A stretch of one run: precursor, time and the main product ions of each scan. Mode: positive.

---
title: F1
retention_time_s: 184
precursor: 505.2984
m_z: [70.032, 120.054, 129.077, 136.051, 155.059, 183.130, 217.116, 229.139, 244.150, 337.215]
y: [41, 43, 39, 100, 86, 43, 46, 69, 44, 42]

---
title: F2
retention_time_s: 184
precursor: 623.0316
m_z: [331.944, 393.964, 413.971, 415.966, 455.983, 475.990, 477.985, 540.004, 558.015, 623.032]
y: [13, 25, 15, 13, 19, 22, 39, 98, 31, 100]

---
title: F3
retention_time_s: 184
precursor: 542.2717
m_z: [70.032, 84.050, 120.054, 129.077, 136.051, 169.112, 197.110, 226.139, 263.125, 264.129]
y: [24, 14, 13, 18, 18, 35, 18, 18, 100, 19]

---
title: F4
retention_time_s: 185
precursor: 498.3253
m_z: [70.032, 86.065, 127.061, 155.059, 156.062, 183.130, 240.155, 268.152, 339.229, 367.226]
y: [7, 5, 42, 100, 10, 9, 19, 30, 8, 5]

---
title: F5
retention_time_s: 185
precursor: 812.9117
m_z: [70.031, 166.065, 169.112, 171.056, 263.125, 264.128, 326.159, 405.173, 682.344, 812.910]
y: [10, 14, 14, 10, 100, 17, 10, 12, 10, 75]

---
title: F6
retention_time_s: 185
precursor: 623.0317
m_z: [331.944, 393.964, 413.971, 415.967, 455.983, 475.989, 477.986, 540.004, 558.015, 623.031]
y: [12, 24, 14, 15, 20, 24, 38, 100, 36, 94]

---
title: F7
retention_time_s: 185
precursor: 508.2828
m_z: [70.032, 86.065, 120.055, 129.077, 136.051, 155.059, 183.128, 217.116, 229.140, 233.112]
y: [68, 49, 76, 67, 100, 87, 59, 74, 72, 58]

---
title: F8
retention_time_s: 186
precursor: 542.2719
m_z: [70.032, 120.054, 129.077, 136.051, 169.112, 197.109, 226.139, 263.126, 264.129, 326.161]
y: [27, 15, 18, 18, 37, 17, 18, 100, 17, 12]

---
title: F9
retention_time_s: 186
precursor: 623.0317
m_z: [331.944, 393.964, 413.971, 415.966, 455.983, 475.990, 477.986, 540.004, 558.015, 623.032]
y: [12, 22, 15, 14, 19, 23, 37, 100, 34, 92]

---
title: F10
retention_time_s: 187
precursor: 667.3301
m_z: [116.044, 185.072, 217.117, 226.102, 226.138, 227.086, 233.079, 245.112, 373.178, 537.282]
y: [90, 49, 79, 46, 59, 100, 63, 55, 28, 28]

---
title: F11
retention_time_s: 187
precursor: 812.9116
m_z: [211.127, 263.126, 312.181, 330.192, 383.222, 431.245, 482.294, 641.386, 642.391, 812.909]
y: [21, 61, 73, 86, 16, 34, 51, 100, 30, 39]

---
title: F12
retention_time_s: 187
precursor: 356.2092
m_z: [70.031, 84.014, 86.065, 110.044, 120.054, 129.041, 132.077, 169.112, 197.110, 198.113]
y: [6, 42, 96, 6, 10, 50, 29, 7, 100, 8]

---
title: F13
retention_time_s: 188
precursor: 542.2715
m_z: [70.032, 84.050, 120.054, 129.077, 136.051, 169.113, 197.110, 226.139, 263.125, 264.128]
y: [24, 13, 19, 21, 21, 31, 15, 17, 100, 18]

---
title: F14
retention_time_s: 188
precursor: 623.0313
m_z: [331.943, 393.964, 413.971, 415.967, 455.983, 475.990, 477.986, 540.003, 558.015, 623.031]
y: [13, 24, 15, 15, 20, 23, 38, 100, 33, 89]

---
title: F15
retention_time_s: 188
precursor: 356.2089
m_z: [70.032, 84.013, 84.050, 86.066, 110.043, 129.040, 129.076, 132.077, 169.112, 197.110]
y: [14, 38, 20, 100, 23, 46, 15, 20, 12, 63]

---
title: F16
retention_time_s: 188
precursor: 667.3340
m_z: [70.032, 120.054, 129.077, 183.129, 217.117, 226.102, 227.086, 245.113, 263.125, 520.275]
y: [61, 100, 68, 74, 91, 95, 99, 84, 100, 63]

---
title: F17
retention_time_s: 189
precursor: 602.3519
m_z: [70.032, 86.065, 120.055, 129.077, 136.051, 183.129, 211.126, 263.125, 279.121, 280.125]
y: [29, 19, 19, 17, 24, 49, 58, 22, 100, 19]

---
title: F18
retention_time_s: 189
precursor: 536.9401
m_z: [70.032, 84.050, 129.077, 136.051, 169.112, 217.116, 226.139, 263.125, 264.129, 389.178]
y: [20, 15, 24, 13, 27, 13, 21, 100, 18, 16]

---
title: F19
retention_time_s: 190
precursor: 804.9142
m_z: [129.077, 166.065, 226.139, 240.120, 263.125, 264.129, 326.161, 389.178, 633.313, 804.913]
y: [12, 13, 9, 8, 100, 19, 6, 17, 7, 62]

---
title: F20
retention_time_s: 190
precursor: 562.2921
m_z: [70.032, 120.055, 166.065, 217.116, 226.139, 263.125, 264.129, 326.162, 373.216, 536.284]
y: [13, 18, 10, 10, 16, 100, 17, 11, 9, 17]

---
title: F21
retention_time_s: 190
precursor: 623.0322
m_z: [331.944, 393.963, 413.970, 415.966, 455.983, 475.989, 477.985, 540.004, 558.015, 623.032]
y: [13, 25, 15, 14, 21, 24, 38, 100, 34, 92]

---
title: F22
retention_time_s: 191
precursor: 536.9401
m_z: [70.032, 84.050, 120.054, 129.077, 136.051, 169.112, 226.139, 263.125, 264.128, 389.178]
y: [26, 17, 15, 27, 17, 29, 24, 100, 18, 17]

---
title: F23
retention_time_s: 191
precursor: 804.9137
m_z: [120.055, 129.077, 166.065, 226.139, 263.126, 264.129, 326.162, 389.178, 588.300, 804.915]
y: [8, 13, 11, 9, 100, 17, 8, 17, 8, 57]

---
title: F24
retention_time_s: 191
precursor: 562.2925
m_z: [70.032, 120.054, 129.077, 169.112, 217.117, 226.139, 263.125, 264.129, 326.162, 536.284]
y: [12, 19, 11, 11, 11, 21, 100, 21, 12, 17]

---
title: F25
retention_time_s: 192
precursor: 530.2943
m_z: [70.032, 110.043, 120.055, 127.061, 129.077, 155.059, 156.062, 229.138, 230.142, 284.125]
y: [13, 5, 11, 34, 7, 47, 6, 100, 14, 8]

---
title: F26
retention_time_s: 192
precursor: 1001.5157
m_z: [171.056, 230.097, 337.214, 365.210, 594.324, 595.327, 744.410, 772.405, 773.412, 1001.515]
y: [7, 12, 19, 19, 43, 13, 6, 15, 6, 100]

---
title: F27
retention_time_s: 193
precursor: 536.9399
m_z: [70.032, 129.077, 169.112, 183.130, 211.127, 215.122, 226.139, 229.139, 263.125, 264.128]
y: [26, 27, 27, 19, 38, 42, 25, 30, 100, 18]

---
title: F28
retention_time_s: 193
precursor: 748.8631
m_z: [120.054, 166.065, 196.042, 217.116, 226.139, 259.061, 263.125, 264.128, 277.073, 714.387]
y: [9, 10, 21, 16, 13, 9, 100, 20, 21, 10]

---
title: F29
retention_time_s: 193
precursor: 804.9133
m_z: [70.031, 120.054, 129.077, 136.051, 166.065, 226.139, 263.125, 264.128, 389.181, 804.911]
y: [15, 16, 17, 12, 14, 12, 100, 22, 13, 49]

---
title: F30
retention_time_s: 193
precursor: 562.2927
m_z: [70.032, 120.055, 129.077, 136.050, 169.112, 217.117, 226.138, 263.125, 264.127, 536.284]
y: [26, 26, 20, 17, 18, 17, 21, 100, 17, 12]

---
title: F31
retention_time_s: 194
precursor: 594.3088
m_z: [70.032, 115.059, 129.077, 136.052, 181.077, 209.074, 226.103, 263.125, 434.198, 544.275]
y: [36, 31, 42, 33, 37, 44, 49, 100, 36, 33]

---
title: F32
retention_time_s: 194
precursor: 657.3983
m_z: [70.032, 171.128, 195.094, 197.110, 199.126, 263.125, 264.128, 360.183, 361.186, 459.256]
y: [4, 9, 4, 5, 16, 55, 9, 100, 26, 4]

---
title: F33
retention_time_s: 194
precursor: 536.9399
m_z: [70.032, 84.050, 129.077, 136.051, 169.112, 215.121, 226.139, 263.125, 264.128, 389.178]
y: [24, 17, 30, 19, 27, 16, 22, 100, 17, 17]

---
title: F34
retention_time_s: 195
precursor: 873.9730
m_z: [183.130, 266.101, 351.194, 352.198, 379.190, 380.193, 450.265, 478.262, 479.265, 873.971]
y: [7, 13, 46, 10, 33, 8, 16, 40, 11, 100]

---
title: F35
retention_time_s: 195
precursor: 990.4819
m_z: [129.077, 226.139, 227.142, 389.214, 470.271, 487.199, 504.278, 875.416, 876.420, 990.482]
y: [14, 100, 12, 21, 13, 11, 25, 37, 21, 83]

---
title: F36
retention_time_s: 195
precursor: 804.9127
m_z: [70.032, 120.055, 129.077, 136.052, 189.068, 226.138, 244.115, 263.125, 264.128, 804.911]
y: [21, 19, 16, 15, 13, 17, 13, 100, 15, 44]

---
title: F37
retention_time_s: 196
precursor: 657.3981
m_z: [70.032, 169.113, 171.128, 197.109, 199.126, 263.125, 264.128, 360.183, 361.186, 459.255]
y: [6, 5, 10, 6, 17, 57, 10, 100, 27, 4]

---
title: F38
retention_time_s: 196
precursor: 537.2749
m_z: [70.032, 120.054, 129.077, 136.051, 169.112, 197.111, 226.139, 263.125, 264.128, 389.178]
y: [25, 22, 33, 20, 30, 17, 24, 100, 16, 17]

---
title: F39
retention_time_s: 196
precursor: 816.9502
m_z: [230.098, 263.125, 266.100, 351.194, 352.198, 379.190, 450.267, 478.263, 479.266, 816.949]
y: [19, 17, 25, 100, 20, 59, 27, 56, 20, 94]

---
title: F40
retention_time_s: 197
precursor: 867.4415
m_z: [120.055, 129.076, 230.098, 263.126, 426.170, 427.175, 497.250, 525.241, 526.245, 638.329]
y: [24, 19, 47, 31, 100, 29, 18, 62, 25, 21]

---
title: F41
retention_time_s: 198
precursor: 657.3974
m_z: [116.043, 129.078, 199.126, 217.117, 226.139, 227.086, 263.125, 264.129, 360.183, 361.186]
y: [13, 9, 14, 10, 13, 13, 56, 9, 100, 24]

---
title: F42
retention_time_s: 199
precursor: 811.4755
m_z: [155.059, 254.136, 263.125, 325.214, 353.210, 360.183, 361.186, 424.286, 452.282, 811.474]
y: [7, 15, 23, 15, 21, 100, 24, 14, 17, 6]

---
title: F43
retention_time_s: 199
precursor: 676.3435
m_z: [70.031, 120.055, 166.065, 209.074, 217.116, 226.139, 263.125, 264.129, 376.161, 676.341]
y: [9, 11, 13, 7, 11, 14, 100, 17, 14, 9]

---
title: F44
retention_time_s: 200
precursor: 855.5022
m_z: [263.126, 298.165, 360.183, 361.187, 397.238, 398.241, 468.315, 496.310, 497.313, 855.500]
y: [19, 18, 100, 23, 33, 8, 7, 36, 11, 16]

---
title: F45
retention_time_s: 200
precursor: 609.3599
m_z: [70.032, 120.055, 136.052, 183.129, 187.088, 229.138, 266.100, 351.194, 352.196, 379.191]
y: [19, 16, 20, 37, 14, 30, 49, 100, 25, 34]

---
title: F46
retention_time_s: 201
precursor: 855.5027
m_z: [197.110, 263.125, 298.164, 360.183, 361.187, 397.238, 398.240, 496.309, 497.314, 855.502]
y: [8, 23, 20, 100, 22, 36, 8, 31, 9, 14]

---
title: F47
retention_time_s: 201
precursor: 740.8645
m_z: [70.032, 166.065, 217.116, 226.139, 233.079, 245.114, 263.125, 264.128, 610.820, 714.384]
y: [7, 9, 19, 14, 11, 10, 100, 17, 7, 12]

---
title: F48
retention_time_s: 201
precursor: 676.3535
m_z: [120.054, 189.068, 263.125, 264.128, 273.147, 347.199, 375.195, 460.289, 488.282, 489.287]
y: [37, 86, 100, 22, 29, 31, 62, 73, 67, 23]

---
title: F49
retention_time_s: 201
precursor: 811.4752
m_z: [155.059, 169.113, 254.136, 263.125, 325.213, 353.210, 360.183, 361.186, 424.286, 452.282]
y: [9, 9, 15, 26, 15, 24, 100, 25, 14, 18]

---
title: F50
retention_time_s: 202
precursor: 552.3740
m_z: [70.032, 86.066, 183.129, 184.133, 211.126, 212.129, 229.138, 230.142, 324.218, 552.373]
y: [11, 6, 39, 5, 48, 7, 100, 14, 9, 8]

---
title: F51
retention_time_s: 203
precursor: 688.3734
m_z: [116.044, 169.112, 197.110, 338.125, 409.202, 410.206, 437.198, 438.201, 550.284, 568.333]
y: [23, 100, 25, 63, 56, 14, 78, 21, 17, 14]

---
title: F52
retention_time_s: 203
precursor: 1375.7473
m_z: [229.137, 341.172, 393.216, 552.375, 553.370, 673.341, 1013.528, 1135.676, 1373.525, 1375.747]
y: [1, 2, 1, 3, 1, 2, 1, 1, 1, 100]

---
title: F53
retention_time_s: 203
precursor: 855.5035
m_z: [120.055, 197.110, 199.089, 263.125, 298.165, 341.174, 360.183, 361.187, 397.237, 496.310]
y: [19, 14, 15, 39, 20, 16, 100, 26, 37, 35]

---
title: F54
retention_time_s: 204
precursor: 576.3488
m_z: [86.065, 183.130, 211.126, 231.154, 390.722, 404.720, 405.222, 447.266, 461.266, 574.356]
y: [35, 33, 25, 58, 41, 100, 47, 29, 42, 86]

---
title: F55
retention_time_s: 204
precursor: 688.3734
m_z: [70.032, 116.044, 169.112, 197.110, 263.125, 338.125, 409.200, 437.196, 438.201, 550.284]
y: [19, 21, 100, 29, 20, 54, 55, 66, 21, 17]

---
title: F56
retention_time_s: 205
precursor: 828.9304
m_z: [226.102, 244.114, 341.173, 342.176, 434.199, 526.268, 644.340, 645.344, 673.340, 674.342]
y: [18, 25, 100, 20, 20, 11, 10, 10, 23, 10]

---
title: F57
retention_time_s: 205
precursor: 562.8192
m_z: [70.032, 120.054, 171.129, 199.126, 227.086, 245.098, 342.173, 455.261, 456.261, 472.286]
y: [14, 25, 44, 46, 16, 100, 32, 27, 13, 14]

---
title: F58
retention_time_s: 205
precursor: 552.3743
m_z: [70.032, 86.066, 183.129, 184.133, 211.127, 212.130, 229.139, 230.142, 324.218, 552.374]
y: [14, 7, 42, 5, 49, 7, 100, 15, 9, 7]

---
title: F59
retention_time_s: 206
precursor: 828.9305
m_z: [226.102, 244.114, 341.173, 342.176, 434.198, 526.268, 644.341, 645.344, 673.340, 674.343]
y: [16, 26, 100, 21, 19, 11, 9, 9, 22, 10]

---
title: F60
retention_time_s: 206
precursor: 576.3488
m_z: [86.066, 183.130, 211.127, 231.154, 342.195, 390.722, 404.720, 405.220, 447.264, 461.264]
y: [39, 32, 28, 45, 20, 39, 100, 47, 29, 30]

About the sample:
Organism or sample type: Staphylococcus sp.
Mass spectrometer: impact HD
Preparation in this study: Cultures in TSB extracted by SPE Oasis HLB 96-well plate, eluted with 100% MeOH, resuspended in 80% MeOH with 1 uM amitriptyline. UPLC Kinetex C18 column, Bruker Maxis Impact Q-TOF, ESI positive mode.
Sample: material: culture extract of skin isolate; setting: human skin isolate; extract: SPE HLB, 100% MeOH elution; medium: TSB
Dataset: Human Skin Microbiome Isolates
Repository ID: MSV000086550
